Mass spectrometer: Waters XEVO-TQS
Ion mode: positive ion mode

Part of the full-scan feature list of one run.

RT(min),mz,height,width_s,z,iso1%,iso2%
12.22,161.841,2.1e6,134,-,-,-
12.22,136.104,1.9e6,83,-,-,-
12.22,164.017,1.6e6,54,-,-,-
12.22,135.975,1.6e6,89,-,-,-
12.22,163.953,1.6e6,54,-,-,-
12.22,119.137,1.5e6,25,-,-,-
12.22,181.815,1.5e6,28,-,-,-
12.22,338.917,1.4e6,47,-,-,-
12.22,141.289,1.2e6,71,-,-,-
12.27,157.679,5.5e6,99,-,-,-
12.27,347.815,5.3e6,54,-,-,-
12.27,98.266,3.7e6,19,-,-,-
12.27,199.869,2.7e6,32,-,-,-
12.27,199.549,2.0e6,49,-,-,-
12.27,303.772,1.9e6,180,-,-,-
12.27,257.167,1.9e6,83,-,-,-
12.27,135.783,1.8e6,61,-,-,-
12.27,165.042,1.6e6,41,-,-,-
12.27,135.911,1.5e6,57,-,-,-
12.27,161.713,1.3e6,16,-,-,-
12.27,144.106,9.6e5,25,-,-,-
12.32,198.845,3.6e6,124,-,-,-
12.32,181.431,2.6e6,121,-,-,-
12.32,199.357,2.5e6,109,-,-,-
12.32,138.600,2.3e6,172,-,-,-
12.32,119.201,1.4e6,19,-,-,-
12.32,337.188,1.3e6,35,-,-,-
12.38,297.754,4.2e6,80,-,-,-
12.38,257.039,2.3e6,77,-,-,-
12.38,360.810,1.8e6,215,-,-,-
12.38,200.317,1.7e6,38,-,-,-
12.38,218.627,1.6e6,13,-,-,-
12.38,337.060,1.2e6,35,-,-,-
12.38,338.661,1.1e6,32,-,-,-
12.43,140.841,2.5e6,118,-,-,-
12.43,135.847,2.2e6,93,-,-,-
12.43,305.116,1.7e6,190,-,-,-
12.43,136.040,1.6e6,101,-,-,-
12.43,219.011,1.6e6,32,-,-,-
12.43,344.870,1.4e6,16,-,-,-
12.43,297.434,1.1e6,16,-,-,-
12.43,374.765,1.0e6,22,-,-,-
12.48,118.817,1.6e6,22,-,-,-
12.48,360.938,1.6e6,117,-,-,-
12.48,164.722,1.5e6,25,-,-,-
12.48,395.762,1.4e6,28,-,-,-
12.48,181.751,1.3e6,79,-,-,-
12.48,181.687,1.3e6,25,-,-,-
12.48,136.296,1.0e6,19,-,-,-
12.53,119.073,1.6e6,89,-,-,-
12.53,422.648,1.6e6,16,-,-,-
12.53,179.382,1.4e6,19,-,-,-
12.53,305.308,1.3e6,13,-,-,-
12.53,316.063,1.2e6,22,-,-,-
12.59,360.042,3.1e6,60,-,-,-
12.59,178.742,2.3e6,194,-,-,-
12.59,360.746,2.3e6,153,-,-,-
12.59,305.052,1.4e6,16,-,-,-
12.59,256.526,1.3e6,28,-,-,-
12.59,359.786,1.3e6,25,-,-,-
12.59,395.698,1.2e6,25,-,-,-
12.59,119.137,1.1e6,19,-,-,-
12.64,178.614,2.1e6,121,-,-,-
12.64,199.421,1.6e6,35,-,-,-
12.64,144.811,1.5e6,32,-,-,-
12.64,396.338,1.3e6,38,-,-,-
12.64,422.712,1.0e6,32,-,-,-
12.69,98.330,2.8e6,22,-,-,-
12.69,140.713,1.4e6,28,-,-,-
12.69,255.758,1.3e6,16,-,-,-
12.75,199.933,3.3e6,16,-,-,-
12.75,138.536,1.8e6,25,-,-,-
12.80,124.387,1.7e6,35,-,-,-
12.80,395.570,1.6e6,32,-,-,-
12.80,422.840,1.5e6,35,-,-,-
12.80,164.786,1.4e6,70,-,-,-
12.80,141.930,1.1e6,19,-,-,-
12.85,333.283,2.2e6,106,-,-,-
12.85,162.225,1.6e6,92,-,-,-
12.85,348.455,1.4e6,79,-,-,-
12.85,422.904,1.3e6,28,-,-,-
12.85,358.825,1.3e6,22,-,-,-
12.85,157.487,1.2e6,22,-,-,-
12.85,348.519,1.2e6,41,-,-,-
12.90,333.027,2.0e6,73,-,-,-
12.90,161.777,1.8e6,137,-,-,-
12.90,150.189,1.0e6,44,-,-,-
12.96,182.071,1.8e6,166,-,-,-
12.96,219.139,1.6e6,32,-,-,-
12.96,347.431,1.3e6,38,-,-,-
13.01,421.880,5.2e6,28,-,-,-
13.01,218.691,2.1e6,35,-,-,-
13.01,164.914,1.8e6,70,-,-,-
13.01,360.874,1.7e6,139,-,-,-
13.01,361.194,1.6e6,134,-,-,-
13.01,359.722,1.6e6,25,-,-,-
13.01,371.244,1.4e6,28,-,-,-
13.01,371.372,1.3e6,25,-,-,-
13.01,395.890,1.2e6,35,-,-,-
13.01,396.082,1.2e6,51,-,-,-
13.01,432.058,1.0e6,32,-,-,-
13.06,394.738,4.3e6,66,-,-,-
13.06,394.866,3.9e6,85,-,-,-
13.06,395.314,3.6e6,44,-,-,-
13.06,421.816,3.5e6,76,-,-,-
13.06,395.378,3.4e6,25,-,-,-
13.06,395.506,2.7e6,60,-,-,-
13.06,218.883,2.4e6,25,-,-,-
13.06,218.947,2.4e6,19,-,-,-
13.06,421.560,2.1e6,76,-,-,-
13.06,219.203,1.6e6,19,-,-,-
13.06,118.881,1.6e6,32,-,-,-
13.06,136.104,1.6e6,92,-,-,-
13.06,141.161,1.5e6,32,-,-,-
13.06,493.190,1.5e6,25,-,-,-
13.06,396.146,1.4e6,19,-,-,-
13.06,218.627,1.4e6,16,-,-,-
13.06,218.499,1.4e6,19,-,-,-
13.06,422.968,1.3e6,32,-,-,-
13.06,135.783,1.3e6,41,-,-,-
13.11,218.755,2.1e6,19,-,-,-
13.11,218.819,2.1e6,35,-,-,-
13.11,141.033,1.7e6,25,-,-,-
13.11,370.860,1.2e6,22,-,-,-
13.11,345.062,1.2e6,63,-,-,-
13.11,369.900,1.1e6,19,-,-,-
13.11,346.086,8.9e5,25,-,-,-
13.17,367.083,1.6e6,51,-,-,-
13.17,396.210,1.5e6,47,-,-,-
13.17,359.786,1.4e6,28,-,-,-
13.17,370.092,1.3e6,28,-,-,-
13.17,394.546,1.3e6,28,-,-,-
13.22,360.682,2.3e6,114,-,-,-
13.22,200.189,1.6e6,16,-,-,-
13.22,466.305,1.4e6,22,-,-,-
13.22,303.708,1.3e6,16,-,-,-
13.22,164.658,1.2e6,28,-,-,-
13.22,337.060,1.0e6,19,-,-,-
13.27,136.232,2.2e6,131,-,-,-
13.27,422.776,1.6e6,60,-,-,-
13.27,118.945,1.4e6,32,-,-,-
13.27,435.002,1.0e6,25,-,-,-
13.27,466.369,1.0e6,19,-,-,-
13.33,333.411,2.0e6,197,-,-,-
13.33,179.382,1.7e6,22,-,-,-
13.33,118.817,1.6e6,35,-,-,-
13.33,423.096,1.6e6,73,-,-,-
13.33,361.450,1.5e6,32,-,-,-
13.33,493.062,1.4e6,19,-,-,-
13.33,161.584,1.1e6,38,-,-,-
13.38,303.836,2.6e6,120,-,-,-
13.38,162.033,2.0e6,79,-,-,-
13.38,493.126,1.7e6,66,-,-,-
13.38,161.905,1.4e6,95,-,-,-
13.38,361.322,1.3e6,89,-,-,-
13.43,359.018,1.5e6,54,-,-,-
13.43,163.953,1.2e6,51,-,-,-
13.48,422.520,1.8e6,57,-,-,-
13.48,180.471,1.8e6,35,-,-,-
13.48,278.549,1.7e6,70,-,-,-
13.48,144.939,1.3e6,25,-,-,-
13.48,366.955,1.2e6,16,-,-,-
13.48,164.786,1.1e6,35,-,-,-
13.54,125.156,1.5e6,16,-,-,-
13.54,150.060,1.3e6,54,-,-,-
13.54,199.613,1.1e6,44,-,-,-
13.54,422.904,8.8e5,25,-,-,-
13.54,388.208,7.9e5,19,-,-,-
13.59,333.091,2.0e6,32,-,-,-
13.59,331.683,1.7e6,25,-,-,-
13.59,465.921,1.2e6,47,-,-,-
13.59,367.147,9.5e5,44,-,-,-
13.64,394.546,1.6e6,41,-,-,-
13.64,305.052,1.3e6,101,-,-,-
13.64,182.199,1.2e6,16,-,-,-
13.64,164.017,1.2e6,66,-,-,-
13.64,408.117,1.2e6,19,-,-,-
13.64,182.007,9.9e5,28,-,-,-
13.64,306.780,9.4e5,28,-,-,-
13.69,358.569,1.7e6,22,-,-,-
13.69,140.457,1.6e6,54,-,-,-
13.69,157.487,1.6e6,28,-,-,-
13.69,395.570,1.5e6,108,-,-,-
13.75,305.244,1.7e6,38,-,-,-
13.75,371.308,1.4e6,47,-,-,-
13.75,423.288,1.3e6,63,-,-,-
13.75,135.719,1.2e6,47,-,-,-
13.75,337.188,1.1e6,28,-,-,-
13.75,563.858,8.3e5,22,-,-,-
13.80,178.678,2.3e6,57,-,-,-
13.80,162.225,2.2e6,44,-,-,-
13.80,181.815,1.9e6,38,-,-,-
13.80,136.168,1.7e6,216,-,-,-
13.80,422.648,9.5e5,28,-,-,-
13.85,333.347,2.1e6,117,-,-,-
13.85,361.386,1.6e6,66,-,-,-
13.85,360.746,1.4e6,32,-,-,-
13.85,367.083,1.0e6,25,-,-,-
13.91,136.232,1.6e6,44,-,-,-
13.96,123.619,1.5e6,25,-,-,-
